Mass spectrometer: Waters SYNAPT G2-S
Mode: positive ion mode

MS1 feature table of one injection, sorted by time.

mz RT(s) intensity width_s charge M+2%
742.617 631 4.0e2 22 - -
323.058 632 3.7e3 48 - -
1002.730 632 1.4e3 8 1 25
382.994 632 6.6e2 6 - -
440.970 632 5.0e2 29 - -
275.165 632 4.7e2 12 - -
790.591 632 3.6e2 15 - -
958.703 633 3.4e3 9 1 10
904.692 633 1.8e3 4 1 -
367.022 633 7.3e2 22 - -
453.442 633 6.4e2 7 - -
626.660 633 3.9e2 45 - -
860.666 634 1.8e3 4 1 -
811.588 634 4.2e2 8 - -
598.629 634 3.9e2 14 - -
179.064 634 3.7e2 53 - -
816.641 635 1.5e3 3 - -
447.404 635 1.1e3 5 1 -
484.930 635 7.2e2 8 - -
504.439 635 5.6e2 6 - -
301.073 635 5.2e2 12 - -
861.662 635 4.0e2 9 - -
583.410 635 3.8e2 8 - -
914.677 636 5.2e3 9 1 15
684.202 636 3.6e3 14 1 60
484.935 636 6.6e2 49 - -
935.606 636 6.6e2 10 1 -
814.639 636 3.8e2 54 - -
382.997 637 7.2e2 50 - -
773.609 637 6.3e2 5 - -
357.215 637 6.2e2 6 - -
728.588 638 1.7e3 6 - -
732.518 638 8.5e2 10 - -
514.535 638 7.2e2 6 - -
123.044 638 4.0e2 40 - -
684.563 639 1.9e3 4 1 16
891.581 639 1.1e3 9 - -
577.335 639 7.7e2 52 - -
434.361 639 5.5e2 7 - -
703.487 639 4.1e2 28 - -
601.434 640 7.4e2 47 - -
668.618 641 4.9e3 13 1 -
832.589 641 3.7e2 16 - -
847.552 642 1.4e3 10 1 29
596.510 642 1.4e3 3 - -
324.062 642 7.1e2 38 - -
964.765 642 6.0e2 20 - -
809.597 642 5.2e2 5 - -
468.389 642 3.9e2 55 - -
963.710 643 3.5e3 4 - -
635.488 643 2.8e3 11 2 -
804.530 643 8.5e2 10 1 -
911.655 643 7.2e2 7 - -
759.227 643 6.9e2 9 - -
788.560 643 5.4e2 8 - -
398.970 643 4.2e2 45 - -
776.622 643 4.2e2 13 - -
785.603 643 4.0e2 16 - -
709.414 643 3.8e2 18 - -
447.404 644 1.2e3 5 - -
215.126 644 4.9e2 15 - -
792.670 645 3.7e2 33 - -
803.527 647 2.2e3 9 - -
471.286 647 1.3e3 10 1 -
455.313 647 1.2e3 13 1 -
787.553 647 8.9e2 9 - -
698.592 647 8.1e2 18 - -
703.547 647 7.2e2 15 - -
603.526 647 6.9e2 9 - -
593.417 647 6.8e2 7 - -
744.531 647 5.5e2 13 - -
610.184 648 5.6e3 8 1 45
760.220 648 9.8e2 20 1 -
565.567 648 6.9e2 11 - -
355.069 648 4.9e2 7 - -
703.554 648 3.9e2 12 - -
693.527 648 3.8e2 7 - -
597.084 648 3.6e2 13 - -
788.574 648 3.6e2 7 - -
759.501 649 2.4e3 10 1 17
719.522 649 1.2e3 27 - -
720.526 649 1.2e3 7 - -
587.548 649 1.0e3 10 1 -
776.537 649 5.7e2 22 - -
704.549 649 5.5e2 10 - -
717.561 649 3.8e2 45 - -
694.545 650 5.8e3 9 - -
715.476 650 2.8e3 10 1 -
699.501 650 1.7e3 8 - -
638.608 650 1.5e3 9 - -
759.220 650 9.5e2 29 - -
721.539 650 5.2e2 9 - -
522.384 650 5.2e2 26 - -
839.287 650 4.2e2 26 3 -
787.581 650 4.0e2 8 - -
146.981 650 3.9e2 84 - -
720.538 650 3.9e2 12 - -
928.694 651 1.0e3 4 - -
700.513 651 7.0e2 8 - -
745.539 651 6.6e2 31 - -
227.200 652 1.7e3 38 - -
743.525 652 1.1e3 11 - -
533.310 652 8.0e2 71 1 -
439.197 652 4.4e2 6 - -
758.221 653 1.6e3 22 - -
639.611 653 5.9e2 10 - -
663.456 653 4.8e2 14 - -
871.646 653 4.5e2 8 - -
732.523 653 4.1e2 7 - -
695.549 654 2.5e3 8 1 -
650.520 654 1.8e3 11 1 -
671.449 654 1.7e3 12 - -
655.475 654 1.7e3 9 1 -
700.504 654 8.1e2 14 - -
505.445 654 5.8e2 6 - -
603.541 654 4.5e2 6 - -
884.665 655 1.3e3 4 - -
677.438 655 1.2e3 4 - -
522.472 655 9.0e2 5 1 -
621.361 655 6.4e2 37 - -
144.982 655 6.2e2 49 - -
771.559 655 4.6e2 24 - -
656.505 655 4.3e2 6 - -
677.520 655 4.0e2 13 - -
712.606 655 3.9e2 43 - -
662.466 655 3.8e2 6 - -
312.362 655 3.7e2 9 - -
717.482 655 3.6e2 11 - -
703.453 656 1.3e3 4 - -
714.586 656 6.0e2 19 - -
705.501 656 5.5e2 13 - -
733.536 657 8.1e2 17 - -
726.541 657 7.4e2 17 - -
611.449 658 1.0e3 9 - -
627.424 658 6.1e2 12 - -
431.348 658 5.6e2 9 - -
517.334 658 5.4e2 17 - -
759.507 658 4.6e2 8 - -
685.206 658 4.4e2 6 - -
151.097 658 4.3e2 23 - -
728.604 658 3.6e2 10 1 -
840.642 659 2.2e3 6 - -
746.547 659 6.2e2 11 - -
663.452 659 5.5e2 11 - -
668.625 659 4.5e2 9 - -
236.167 659 3.9e2 10 - -
759.224 660 8.6e2 15 - -
457.341 660 5.1e2 8 - -
636.496 660 4.1e2 6 - -
466.534 661 9.4e2 6 - -
917.699 661 4.9e2 26 - -
664.509 663 3.2e3 9 2 -
917.691 663 6.0e2 19 - -
814.586 663 5.1e2 24 1 -
700.527 663 4.7e2 20 - -
792.708 663 4.7e2 41 - -
383.315 663 4.3e2 17 - -
724.608 663 4.2e2 30 - -
172.095 663 4.0e2 87 - -
649.479 663 3.9e2 14 - -
729.564 663 3.9e2 31 - -
731.567 663 3.8e2 14 - -
996.754 663 3.6e2 9 - -
656.493 664 6.5e2 9 - -
796.614 665 2.6e3 4 1 16
550.346 666 6.0e2 5 - -
684.201 666 5.6e2 13 - -
482.405 666 4.1e2 14 - -
467.456 666 3.7e2 5 - -
826.625 667 9.2e2 19 - -
738.577 667 7.9e2 10 1 -
776.232 667 6.9e2 4 - -
512.380 667 4.4e2 22 - -
702.534 667 4.0e2 11 - -
399.249 667 3.7e2 18 - -
556.441 667 3.6e2 59 - -
485.302 668 4.8e3 18 1 12
469.329 668 3.9e3 17 1 8
447.346 668 5.1e2 16 - -
354.285 668 4.8e2 16 - -
683.516 668 3.9e2 58 - -
865.667 669 5.0e2 12 - -
614.477 669 4.3e2 10 - -
659.480 669 4.2e2 7 - -
761.567 669 4.2e2 32 - -
752.588 670 3.2e3 6 1 -
694.634 670 5.1e2 9 - -
839.657 670 3.9e2 12 - -
579.428 671 4.8e2 8 - -
915.675 671 4.5e2 7 1 -
665.013 671 4.2e2 6 - -
559.516 672 6.3e2 11 1 -
575.490 672 6.1e2 9 - -
610.179 672 3.9e2 4 - -
747.553 673 7.9e2 24 - -
783.603 673 5.5e2 37 - -
635.483 673 4.4e2 13 - -
548.613 673 4.0e2 15 - -
537.535 674 7.3e2 9 1 -
600.467 674 4.6e2 38 - -
